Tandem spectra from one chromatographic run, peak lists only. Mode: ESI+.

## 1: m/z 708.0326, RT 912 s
m/z intensité
112.0978 4
113.1041 9
132.0527 4
302.0205 5
351.9883 5
389.9745 6
601.0039 4
603.0205 12
604.0314 7
620.9927 6
645.0139 16
646.0389 7
647.0234 100
648.0187 19
650.0146 6
668.1447 5
669.8766 8
689.0104 12
690.0015 11
691.0067 68
691.1822 8
691.9982 16

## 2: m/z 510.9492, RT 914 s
m/z intensité
107.0589 50
131.9989 31
277.9515 34
300.9641 56
323.9853 33
359.9336 41
363.8823 31
366.9552 33
369.9107 35
371.9272 32
373.9420 36
378.0209 55
399.9236 75
403.9855 33
423.9209 43
425.9567 51
430.9494 32
433.0052 31
441.9407 36
486.8259 36
506.8505 39
509.2033 100

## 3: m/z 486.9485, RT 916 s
m/z intensité
263.9490 22
271.9325 16
287.9468 15
315.9399 20
331.9701 24
332.9243 44
333.9561 100
334.9419 16
355.9497 17
357.9665 24
373.9525 40
375.9656 41
378.0050 14
389.9693 17
393.9794 63
396.9692 21
409.9682 14
414.9692 47
419.9402 51
421.9789 15
432.9789 27
437.9667 16

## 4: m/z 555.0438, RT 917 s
m/z intensité
106.0352 8
112.0234 22
125.0031 34
139.0310 7
140.0206 9
144.0211 9
263.9533 9
277.0257 19
279.0159 7
293.0495 16
308.0539 9
324.0582 100
325.0605 13
352.0419 15
355.9265 8
368.0527 21
396.0432 63
414.9675 9
461.9538 14
487.9316 10
488.8815 11
509.9201 17

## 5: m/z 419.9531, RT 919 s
m/z intensité
112.9676 100
113.9539 53
144.9771 81
302.9157 38
313.8084 66
328.9651 79
331.0318 30
355.9987 47
356.2633 17
357.9203 55
371.8575 83
373.9804 42
413.0185 81

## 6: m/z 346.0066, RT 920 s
m/z intensité
97.0703 18
98.0785 6
99.0869 19
102.9649 7
111.0913 13
112.0975 73
113.0995 13
114.9307 8
114.9849 6
115.9655 7
116.9552 5
130.9623 8
131.9750 5
157.0325 6
258.0284 33
259.0323 6
298.9033 5
300.9486 5
302.0203 100
303.0222 12
304.9254 4
346.0058 10

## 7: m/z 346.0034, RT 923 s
m/z intensité
95.0590 4
97.0727 17
98.0777 11
99.9657 6
107.0524 3
109.9650 5
111.0952 12
112.0994 65
113.1024 5
114.9294 5
115.9748 4
116.9611 5
172.0352 6
245.9156 4
258.0443 14
259.0290 4
261.0353 5
302.0184 100
303.0190 13
304.0316 6
334.9609 4
346.0011 10

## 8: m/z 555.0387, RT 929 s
m/z intensité
97.0079 8
107.0568 8
112.0219 18
125.0064 20
126.0051 28
156.0265 6
277.0442 11
293.0335 8
296.0526 13
308.0705 9
324.0562 100
325.0619 19
352.0497 11
368.0486 22
373.9540 7
396.0460 37
397.0392 9
398.0289 6
400.9257 7
425.9578 7
461.9612 18
505.9542 7

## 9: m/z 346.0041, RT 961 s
m/z intensité
96.9453 4
97.0714 12
98.0837 4
111.0893 14
112.0069 4
112.1001 20
113.0996 5
114.9961 4
132.9719 8
144.0071 5
157.0021 4
168.0215 6
182.0265 4
258.0324 8
259.0328 6
269.0174 5
273.9911 4
274.8726 5
302.0161 100
304.0233 4
320.0468 4
343.9919 4

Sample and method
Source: Homo sapiens
Mass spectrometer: micrOTOF-Q II
Dataset: Study on the metabolomics and lipidomics approach of cells infected by SARS-CoV-2 virus
